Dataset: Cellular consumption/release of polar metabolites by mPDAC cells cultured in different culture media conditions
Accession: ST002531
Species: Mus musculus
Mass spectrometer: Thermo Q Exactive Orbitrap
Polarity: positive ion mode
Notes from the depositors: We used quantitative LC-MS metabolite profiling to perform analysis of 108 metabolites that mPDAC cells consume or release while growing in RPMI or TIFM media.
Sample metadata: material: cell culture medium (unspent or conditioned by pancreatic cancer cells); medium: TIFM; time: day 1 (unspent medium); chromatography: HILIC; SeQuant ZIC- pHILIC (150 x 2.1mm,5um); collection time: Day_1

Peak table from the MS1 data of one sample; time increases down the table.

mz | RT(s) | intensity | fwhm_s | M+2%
162.562 | 212 | 1.7e5 | 7 | -
89.217 | 212 | 1.6e5 | 6 | -
307.128 | 212 | 1.6e5 | 10 | -
192.274 | 212 | 1.6e5 | 7 | -
82.647 | 212 | 1.5e5 | 5 | -
78.099 | 212 | 1.5e5 | 7 | -
320.608 | 212 | 1.5e5 | 6 | -
173.117 | 212 | 1.4e5 | 11 | -
88.810 | 212 | 1.4e5 | 6 | -
158.610 | 212 | 1.3e5 | 8 | -
74.236 | 212 | 1.2e5 | 7 | -
73.611 | 212 | 1.2e5 | 6 | -
81.207 | 212 | 1.1e5 | 6 | -
132.077 | 213 | 6.0e5 | 19 | -
170.093 | 213 | 5.7e5 | 8 | -
196.092 | 213 | 3.6e5 | 5 | -
313.177 | 213 | 3.1e5 | 30 | -
246.157 | 213 | 2.9e5 | 7 | -
109.124 | 213 | 2.7e5 | 14 | -
132.102 | 213 | 2.7e5 | 7 | -
89.071 | 213 | 2.6e5 | 7 | -
166.109 | 213 | 2.3e5 | 19 | -
152.071 | 213 | 2.2e5 | 8 | -
168.776 | 213 | 2.0e5 | 8 | -
167.080 | 213 | 2.0e5 | 6 | -
384.584 | 213 | 2.0e5 | 7 | -
662.498 | 213 | 1.9e5 | 11 | -
197.556 | 213 | 1.9e5 | 8 | -
133.073 | 213 | 1.9e5 | 11 | -
287.219 | 213 | 1.7e5 | 8 | -
541.360 | 213 | 1.6e5 | 7 | -
97.533 | 213 | 1.6e5 | 8 | -
205.905 | 213 | 1.5e5 | 8 | -
90.458 | 213 | 1.5e5 | 6 | -
193.571 | 213 | 1.4e5 | 7 | -
98.002 | 213 | 1.3e5 | 7 | -
115.618 | 213 | 1.3e5 | 8 | -
424.364 | 213 | 1.3e5 | 11 | -
173.129 | 213 | 1.3e5 | 14 | -
79.115 | 213 | 1.1e5 | 7 | -
202.144 | 213 | 1.1e5 | 7 | -
176.483 | 213 | 9.5e4 | 8 | -
161.093 | 214 | 5.5e5 | 16 | -
123.020 | 214 | 3.6e5 | 10 | -
120.102 | 214 | 3.4e5 | 68 | -
753.781 | 214 | 2.3e5 | 8 | -
123.035 | 214 | 2.2e5 | 8 | -
92.089 | 214 | 1.4e5 | 12 | -
190.050 | 216 | 9.0e5 | 10 | -
176.113 | 216 | 2.2e5 | 5 | -
191.092 | 216 | 1.4e5 | 7 | -
166.087 | 216 | 1.3e5 | 16 | -
393.287 | 216 | 1.2e5 | 25 | -
250.989 | 216 | 1.2e5 | 10 | -
123.041 | 217 | 2.2e5 | 5 | -
195.067 | 217 | 1.4e5 | 7 | -
654.333 | 217 | 1.3e5 | 10 | -
520.511 | 217 | 7.2e4 | 45 | -
590.428 | 217 | 7.1e4 | 19 | -
103.956 | 218 | 2.6e5 | 19 | -
232.155 | 218 | 8.8e4 | 12 | -
228.269 | 218 | 7.9e4 | 11 | -
214.181 | 218 | 6.8e4 | 40 | -
157.170 | 218 | 5.7e4 | 63 | -
235.914 | 219 | 3.3e5 | 11 | -
247.109 | 219 | 1.8e5 | 11 | -
105.954 | 219 | 1.2e5 | 11 | -
174.105 | 219 | 9.1e4 | 10 | -
237.912 | 219 | 8.0e4 | 7 | -
200.076 | 219 | 5.5e4 | 8 | -
785.692 | 219 | 4.8e4 | 10 | -
233.916 | 220 | 3.8e5 | 11 | -
157.098 | 220 | 2.3e5 | 20 | -
209.123 | 220 | 1.3e5 | 8 | -
439.383 | 220 | 5.4e4 | 8 | -
188.092 | 220 | 4.7e4 | 19 | -
141.103 | 220 | 4.6e4 | 18 | -
655.337 | 220 | 4.5e4 | 17 | -
281.150 | 222 | 8.2e5 | 13 | -
800.711 | 222 | 9.7e4 | 35 | -
353.267 | 222 | 7.5e4 | 18 | -
681.484 | 222 | 5.0e4 | 34 | -
138.067 | 222 | 4.8e4 | 33 | -
821.684 | 222 | 4.2e4 | 35 | -
147.984 | 223 | 1.1e5 | 13 | -
827.729 | 223 | 5.3e4 | 8 | -
287.075 | 224 | 4.1e4 | 8 | -
183.079 | 224 | 3.7e4 | 27 | -
188.129 | 226 | 2.1e5 | 13 | -
146.103 | 226 | 1.8e5 | 12 | -
170.118 | 226 | 1.2e5 | 16 | -
142.123 | 226 | 5.9e4 | 34 | -
147.095 | 226 | 5.8e4 | 12 | -
496.422 | 228 | 5.8e4 | 16 | -
270.156 | 229 | 1.6e5 | 13 | -
253.129 | 229 | 7.8e4 | 16 | -
205.065 | 229 | 6.2e4 | 11 | -
131.017 | 229 | 4.8e4 | 10 | -
190.119 | 229 | 4.4e4 | 17 | -
155.092 | 229 | 4.2e4 | 7 | -
